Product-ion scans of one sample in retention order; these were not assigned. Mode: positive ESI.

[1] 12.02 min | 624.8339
158.9665 (38)
200.9527 (42)
216.9211 (43)
226.9166 (24)
226.9484 (100)
228.9511 (17)
236.9909 (20)
265.9531 (24)
311.2912 (16)
336.9215 (16)
366.9271 (19)
434.8648 (16)
479.8418 (20)
516.9243 (17)

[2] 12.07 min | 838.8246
158.9649 (7)
226.9510 (59)
294.9375 (14)
362.9250 (74)
394.7381 (6)
430.9131 (100)
431.9160 (18)
432.9236 (9)
498.9016 (16)
499.8994 (10)
566.8887 (26)
634.8732 (7)
692.8594 (7)
702.8563 (6)

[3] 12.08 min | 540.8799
129.9852 (29)
144.0090 (14)
158.9613 (42)
197.9829 (13)
200.9514 (100)
201.9552 (12)
202.1532 (16)
226.9529 (15)
243.9420 (15)
245.1546 (17)
265.9579 (28)
270.9883 (16)
539.1027 (17)
539.3153 (16)

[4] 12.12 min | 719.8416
158.9621 (31)
200.9547 (16)
226.9519 (100)
227.9621 (20)
242.9296 (24)
294.9343 (17)
294.9570 (17)
311.9284 (46)
362.9280 (33)
378.9212 (34)
393.3073 (16)
401.9325 (16)
447.2631 (17)
540.9035 (23)

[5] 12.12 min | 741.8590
123.0856 (19)
158.9662 (42)
200.9507 (30)
210.1312 (22)
226.9538 (89)
265.9601 (100)
295.0493 (19)
336.9308 (100)
363.9613 (24)
393.2619 (18)
404.9138 (70)
440.8885 (19)
540.8803 (20)
626.8464 (19)

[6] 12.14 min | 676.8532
158.9717 (19)
200.9549 (31)
226.9539 (61)
228.9576 (17)
265.9597 (50)
333.9482 (18)
336.9279 (100)
401.9345 (19)
404.9181 (81)
430.9138 (25)
447.9280 (18)
451.2997 (19)
524.2139 (20)
615.5716 (20)

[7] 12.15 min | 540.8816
129.9905 (29)
130.0093 (20)
132.9851 (15)
135.0031 (13)
142.9724 (15)
158.9659 (25)
200.9534 (100)
226.9534 (33)
227.9469 (14)
243.9446 (16)
265.9631 (35)
270.9726 (15)
283.2863 (17)
289.1716 (13)

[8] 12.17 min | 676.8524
123.0409 (13)
158.9610 (16)
200.9567 (15)
226.9486 (54)
265.9604 (27)
336.9280 (100)
337.9264 (17)
362.9261 (15)
379.9213 (14)
401.9369 (15)
404.9118 (64)
469.9282 (15)
472.9037 (27)
540.8939 (13)

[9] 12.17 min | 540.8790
129.9895 (11)
158.9659 (11)
200.9507 (100)
226.9492 (19)
265.9615 (14)
266.9928 (11)
268.9368 (24)
286.9479 (11)
334.1796 (11)
336.9273 (22)
379.9194 (12)
402.9606 (12)
404.9136 (22)
406.9414 (11)

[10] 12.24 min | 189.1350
82.0892 (11)
107.0708 (15)
121.0888 (19)
134.0972 (100)
135.0989 (19)
145.0883 (16)
147.0886 (20)
149.1194 (52)
150.1197 (19)
159.1089 (17)
160.1096 (20)
172.1167 (15)
173.1136 (30)
175.1376 (23)

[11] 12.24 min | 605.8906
90.9835 (20)
123.0457 (18)
158.9626 (51)
197.9724 (26)
200.9532 (100)
226.9537 (90)
265.9615 (44)
266.9828 (35)
268.9614 (18)
294.9326 (19)
308.8565 (23)
336.9284 (32)
341.3604 (19)
367.0730 (20)

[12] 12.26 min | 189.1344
108.0572 (21)
118.0703 (22)
120.0746 (22)
132.0821 (20)
134.0980 (100)
135.1010 (20)
148.1169 (16)
149.1198 (77)
150.1230 (18)
161.1110 (19)
172.1086 (19)
173.1022 (18)
174.1206 (29)
189.1368 (19)

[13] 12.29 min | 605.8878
129.9873 (34)
158.9624 (36)
197.9792 (29)
200.9515 (100)
200.9830 (19)
226.9496 (37)
242.9126 (19)
265.9271 (22)
265.9616 (90)
268.9492 (19)
336.9299 (28)
378.0730 (20)
541.0209 (19)
603.2718 (25)

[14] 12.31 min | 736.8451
90.9737 (17)
158.9635 (47)
226.9505 (100)
244.9673 (12)
294.9350 (26)
324.9885 (18)
337.1951 (13)
362.9269 (51)
430.9125 (89)
431.0302 (15)
566.8868 (21)
634.8825 (27)
668.9946 (13)
702.8625 (19)

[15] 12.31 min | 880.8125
180.0273 (18)
226.9500 (100)
265.9609 (24)
336.9200 (39)
362.9958 (22)
363.9269 (22)
401.9376 (21)
430.9149 (32)
469.9263 (30)
470.9201 (22)
472.9025 (36)
540.8883 (67)
608.8729 (28)
718.8333 (30)

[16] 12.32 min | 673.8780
158.9653 (26)
159.9656 (17)
200.9499 (57)
226.9500 (88)
227.9550 (15)
242.9531 (18)
265.9618 (100)
268.9719 (19)
294.9391 (24)
310.9366 (20)
336.9264 (40)
396.1781 (16)
430.9112 (20)
503.7695 (16)

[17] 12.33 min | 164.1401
91.0577 (13)
95.0718 (7)
107.0874 (9)
115.0541 (8)
120.0811 (14)
122.0963 (8)
131.0735 (8)
134.0968 (51)
135.1046 (100)
136.1073 (12)
148.1084 (9)
149.1188 (32)
150.1208 (15)
164.1415 (37)

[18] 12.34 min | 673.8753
129.9904 (9)
135.0055 (9)
200.9541 (65)
226.9509 (100)
227.9568 (16)
265.9627 (53)
266.9648 (9)
267.9607 (9)
336.9302 (28)
362.9266 (13)
378.9087 (11)
404.9142 (12)
431.3380 (9)
444.4685 (9)

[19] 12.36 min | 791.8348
226.9492 (100)
270.9718 (16)
362.9272 (28)
422.8804 (17)
430.9123 (32)
431.9133 (17)
432.9115 (18)
469.9429 (23)
498.8952 (21)
516.8964 (16)
540.9246 (16)
566.8755 (15)
702.8515 (19)
703.3415 (18)

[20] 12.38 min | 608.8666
129.9881 (14)
135.0013 (11)
200.9506 (100)
201.9488 (11)
226.9489 (34)
227.9600 (24)
231.1870 (12)
265.9612 (38)
268.9273 (11)
336.9269 (19)
339.1560 (10)
359.1832 (10)
368.2121 (10)
467.8540 (11)

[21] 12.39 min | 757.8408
158.9625 (39)
216.9274 (25)
226.9500 (100)
231.1718 (17)
265.9575 (21)
336.9203 (25)
362.9254 (22)
417.9946 (18)
430.9094 (24)
447.9168 (19)
498.9048 (19)
605.8799 (17)
624.8323 (17)
624.8741 (17)

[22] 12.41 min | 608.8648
116.0460 (12)
172.1160 (14)
200.9519 (50)
226.9500 (100)
265.9619 (32)
336.9247 (52)
362.9188 (17)
362.9650 (12)
401.9257 (14)
403.7715 (13)
404.9166 (20)
446.8984 (14)
471.3692 (13)
502.8759 (14)

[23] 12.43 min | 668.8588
158.9651 (19)
200.9495 (18)
226.9489 (100)
259.9175 (15)
294.9353 (16)
362.9253 (58)
364.9201 (20)
430.9144 (31)
498.8938 (47)
499.9161 (14)
566.8854 (25)
597.5699 (16)
634.8638 (19)
635.8616 (15)

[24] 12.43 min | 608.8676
90.9772 (34)
106.9713 (19)
158.9637 (18)
181.1152 (16)
197.9729 (16)
200.9497 (100)
205.9103 (21)
226.9488 (78)
242.9524 (17)
265.9592 (16)
294.9274 (17)
297.1291 (16)
336.9284 (48)
362.9114 (16)

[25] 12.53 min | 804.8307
151.0695 (12)
158.9585 (23)
226.9507 (100)
296.9556 (12)
362.9273 (50)
363.9222 (15)
380.9506 (12)
430.9142 (59)
498.8947 (32)
566.9063 (29)
702.8738 (29)
738.5643 (13)
770.8499 (17)
801.5074 (14)

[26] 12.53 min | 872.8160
158.9648 (17)
197.0698 (11)
226.9509 (100)
362.9264 (14)
430.9168 (31)
432.9337 (10)
434.0027 (10)
566.8904 (13)
598.8745 (10)
632.6377 (9)
634.8749 (11)
735.8356 (10)
770.8549 (16)
805.1795 (9)

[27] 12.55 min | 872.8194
226.9505 (100)
227.9590 (10)
265.9674 (12)
294.9412 (13)
362.9284 (22)
430.9191 (26)
431.9210 (9)
469.9256 (13)
498.9054 (17)
566.8931 (17)
634.8814 (10)
635.8772 (10)
636.8914 (13)
801.6730 (10)

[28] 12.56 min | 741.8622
129.9858 (17)
226.9513 (58)
265.9599 (45)
268.9454 (24)
336.9252 (100)
337.9254 (17)
362.9258 (44)
370.9730 (18)
381.2935 (18)
401.9303 (19)
404.9153 (21)
407.3568 (20)
588.6467 (16)
724.7642 (17)

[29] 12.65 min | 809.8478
136.1055 (17)
150.1281 (31)
226.9504 (100)
265.9603 (33)
336.9263 (69)
362.9250 (27)
401.9363 (47)
402.9460 (23)
404.9145 (20)
430.9092 (46)
472.9008 (23)
500.0468 (19)
624.8600 (17)
639.8855 (19)

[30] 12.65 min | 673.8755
106.9531 (30)
158.9606 (29)
200.9500 (64)
226.9498 (100)
265.9631 (77)
294.9415 (32)
336.9250 (38)
401.9301 (18)
433.2851 (16)
517.4221 (15)
556.8322 (15)
560.5248 (17)
571.0002 (15)
671.3492 (15)

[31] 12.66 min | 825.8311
158.9549 (18)
176.9406 (23)
226.9500 (100)
265.9728 (19)
338.9223 (19)
362.9223 (54)
401.9746 (20)
430.9120 (39)
488.8705 (31)
540.8892 (20)
556.8582 (37)
566.8970 (21)
621.1862 (19)
634.9064 (18)

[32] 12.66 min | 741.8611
129.9828 (17)
158.9629 (31)
200.9495 (54)
226.9505 (100)
265.9590 (94)
333.9571 (17)
336.9265 (37)
362.9337 (34)
401.9403 (30)
404.9091 (40)
430.9206 (27)
504.1360 (19)
582.8596 (18)
598.0925 (17)

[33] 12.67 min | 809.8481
150.1280 (43)
200.9458 (32)
226.9497 (100)
265.9574 (40)
294.9409 (16)
336.9199 (27)
351.0149 (17)
362.9200 (59)
401.9315 (46)
404.9110 (28)
430.9132 (21)
447.8836 (18)
470.9233 (18)
651.8679 (18)

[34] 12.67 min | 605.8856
82.9926 (19)
129.9865 (37)
132.9887 (14)
158.9652 (41)
197.9684 (24)
200.9512 (100)
226.9492 (90)
239.1210 (18)
242.9194 (18)
265.9621 (49)
314.1971 (15)
333.9457 (16)
336.9280 (18)
559.3501 (14)

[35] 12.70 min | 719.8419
158.9617 (19)
226.9489 (100)
227.9326 (19)
242.9216 (47)
243.9422 (56)
244.9266 (19)
265.9600 (59)
294.9407 (25)
336.9190 (31)
362.9269 (28)
378.8955 (24)
379.9081 (18)
430.9129 (28)
469.9180 (25)

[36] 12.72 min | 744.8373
226.9503 (49)
265.9578 (33)
294.9355 (31)
336.9238 (36)
362.9228 (24)
401.9331 (63)
404.9164 (32)
430.9096 (65)
469.9222 (48)
472.8952 (100)
514.8703 (24)
537.9083 (38)
540.8813 (34)
608.8759 (33)

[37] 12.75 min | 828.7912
158.9651 (24)
223.9769 (17)
226.9515 (100)
243.9351 (16)
336.9220 (19)
352.8934 (36)
362.9311 (34)
420.8871 (34)
430.9209 (25)
434.8910 (17)
486.9358 (22)
488.8708 (24)
514.8781 (16)
608.8937 (18)

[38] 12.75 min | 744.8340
158.9643 (30)
226.9513 (42)
265.9612 (21)
336.9297 (100)
362.9194 (28)
401.9423 (24)
430.9135 (47)
469.9248 (28)
472.9056 (48)
473.9012 (19)
474.9378 (29)
537.9085 (24)
540.8957 (25)
566.8673 (35)

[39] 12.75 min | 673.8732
158.9649 (45)
200.9520 (77)
226.9501 (100)
227.9587 (22)
232.8979 (24)
242.9250 (37)
256.9602 (22)
265.9641 (97)
270.9658 (20)
294.9326 (24)
401.9336 (29)
413.2620 (24)
446.8794 (21)
472.9113 (34)

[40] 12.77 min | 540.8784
107.9685 (10)
135.0046 (13)
158.9635 (11)
200.9530 (100)
226.9519 (31)
265.9650 (68)
270.9795 (13)
313.1701 (10)
336.9271 (47)
340.1226 (10)
362.9276 (18)
404.9221 (22)
474.2796 (10)
496.8273 (12)

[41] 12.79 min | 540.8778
90.9737 (11)
129.9883 (22)
135.0030 (10)
179.0060 (11)
197.9729 (24)
200.9515 (100)
221.1142 (11)
226.9524 (11)
265.9620 (15)
270.9786 (14)
336.9272 (13)
378.9171 (10)
416.2800 (11)
539.3559 (11)

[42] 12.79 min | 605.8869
129.9879 (33)
158.9596 (33)
159.9680 (21)
197.9720 (20)
198.9540 (21)
200.9520 (100)
226.9504 (94)
227.9598 (40)
243.9466 (22)
265.9618 (78)
266.9554 (22)
269.1367 (21)
336.9285 (43)
603.3674 (20)

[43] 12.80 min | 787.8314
129.9883 (20)
226.9492 (100)
227.9519 (28)
242.9201 (34)
243.9358 (21)
294.9402 (33)
311.9299 (39)
336.9289 (25)
362.9280 (54)
378.9009 (31)
378.9191 (20)
447.9008 (32)
496.2487 (24)
624.8517 (23)

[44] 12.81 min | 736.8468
158.9643 (14)
226.9504 (100)
294.9373 (9)
362.9219 (28)
430.9131 (27)
431.9133 (9)
464.8376 (9)
498.8989 (17)
566.8831 (23)
599.5284 (8)
609.5103 (9)
634.8687 (20)
702.8517 (16)
733.5392 (8)

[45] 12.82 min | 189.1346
120.0743 (12)
123.9630 (12)
134.0123 (13)
134.0961 (100)
135.1116 (14)
149.1186 (61)
150.1149 (15)
160.0988 (12)
160.1165 (11)
172.1144 (14)
174.1228 (20)
175.1396 (16)
187.1210 (14)
189.1368 (32)

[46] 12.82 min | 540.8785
129.9867 (36)
135.0016 (27)
158.9662 (37)
159.9654 (15)
197.9742 (25)
200.9503 (100)
227.9597 (38)
265.9628 (16)
271.0630 (20)
298.8956 (16)
308.9008 (20)
379.9055 (18)
497.2642 (17)
507.2906 (23)

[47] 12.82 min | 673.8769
129.9861 (34)
135.0025 (20)
158.9642 (31)
200.9181 (22)
200.9521 (99)
226.9498 (100)
242.9238 (21)
265.9599 (82)
294.9463 (27)
336.9262 (53)
365.0877 (22)
430.9138 (30)
432.9160 (21)
613.8416 (21)

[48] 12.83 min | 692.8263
216.9217 (20)
218.9244 (16)
226.9520 (100)
227.9536 (17)
252.9680 (18)
265.9595 (17)
294.9440 (23)
311.2803 (15)
324.0847 (16)
336.9238 (23)
352.8993 (26)
355.9059 (17)
362.9239 (21)
363.0258 (16)

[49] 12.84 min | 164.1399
91.0591 (7)
106.0724 (7)
107.0712 (7)
120.0792 (52)
121.0884 (7)
132.0843 (8)
133.0868 (8)
134.0953 (80)
135.1032 (100)
136.1054 (35)
138.0909 (9)
148.1147 (34)
149.1197 (22)
150.1217 (13)

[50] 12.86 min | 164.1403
107.0748 (10)
108.0844 (5)
120.0619 (5)
120.0818 (30)
121.0858 (17)
122.0905 (10)
130.0661 (6)
134.0966 (40)
135.1039 (100)
136.1078 (8)
148.1113 (24)
149.1221 (25)
153.0922 (6)
162.1281 (6)

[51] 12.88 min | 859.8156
135.0009 (33)
226.9521 (100)
294.9371 (18)
393.3013 (19)
394.1543 (16)
430.9101 (43)
515.9004 (17)
519.9125 (18)
540.9080 (16)
590.7587 (17)
634.8631 (17)
702.8427 (24)
770.8320 (17)
818.3762 (23)

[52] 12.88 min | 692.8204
200.9522 (37)
216.9229 (19)
218.9231 (19)
226.9116 (13)
226.9499 (100)
265.9623 (22)
294.9382 (16)
352.8944 (22)
362.9205 (14)
362.9545 (16)
420.8892 (13)
430.9224 (20)
441.0305 (14)
690.6503 (13)

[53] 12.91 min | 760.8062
158.9620 (30)
200.9510 (27)
216.9193 (38)
218.9257 (20)
226.9520 (100)
336.9245 (26)
352.8918 (42)
354.8937 (26)
362.9228 (56)
420.8873 (31)
421.8842 (20)
422.8738 (25)
430.9142 (34)
540.8920 (26)

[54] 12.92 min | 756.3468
158.9622 (31)
216.9205 (22)
226.9463 (100)
228.9527 (38)
265.9549 (47)
270.9671 (22)
362.9227 (76)
404.9170 (26)
430.9080 (32)
472.8991 (20)
608.8727 (31)
711.4008 (25)
716.6957 (20)
753.7361 (20)

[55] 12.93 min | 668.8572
158.9630 (74)
226.9498 (100)
227.9495 (13)
294.9355 (15)
326.9959 (10)
327.0823 (11)
336.9381 (13)
362.9250 (68)
430.9116 (57)
462.8604 (16)
488.8755 (17)
498.8932 (25)
566.8850 (17)
666.6019 (11)

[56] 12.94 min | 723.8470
129.9833 (16)
158.9633 (35)
226.9474 (100)
264.1217 (16)
265.9659 (27)
362.9503 (18)
430.9050 (23)
472.9011 (20)
473.9164 (19)
540.8665 (32)
541.9130 (16)
566.8937 (17)
608.8705 (39)
634.8783 (24)

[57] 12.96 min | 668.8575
158.9619 (40)
226.9497 (100)
226.9820 (10)
294.9417 (27)
362.9235 (54)
363.9185 (10)
404.9148 (11)
430.9171 (65)
498.9095 (19)
566.8875 (31)
629.4932 (12)
634.8764 (19)
636.8662 (15)
667.3342 (10)

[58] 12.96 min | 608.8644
158.9660 (14)
198.9573 (11)
200.9527 (57)
226.9502 (37)
265.9647 (33)
270.9700 (13)
294.9357 (13)
333.9438 (12)
336.9278 (100)
337.9227 (16)
363.9451 (14)
404.9134 (14)
472.8969 (12)
512.5679 (13)

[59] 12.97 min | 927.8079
129.9818 (17)
226.9519 (100)
265.9619 (17)
270.9818 (20)
362.9242 (29)
430.9073 (17)
447.8933 (18)
498.9223 (17)
500.9202 (17)
540.8881 (20)
582.9614 (21)
584.8879 (23)
634.8698 (25)
791.8460 (18)

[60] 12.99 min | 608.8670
158.9661 (15)
200.9533 (100)
226.9504 (36)
249.1533 (14)
265.9703 (18)
268.9469 (20)
270.9853 (22)
336.9267 (94)
362.9287 (21)
404.9114 (50)
430.9126 (28)
447.9020 (19)
472.8981 (13)
582.8666 (19)

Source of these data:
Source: Acropora yongei
Instrument: maXis
Method: C18 UPLC, positive ESI, maXis Q-TOF
Extract: 70% methanol
Material: coral tissue extract
Study: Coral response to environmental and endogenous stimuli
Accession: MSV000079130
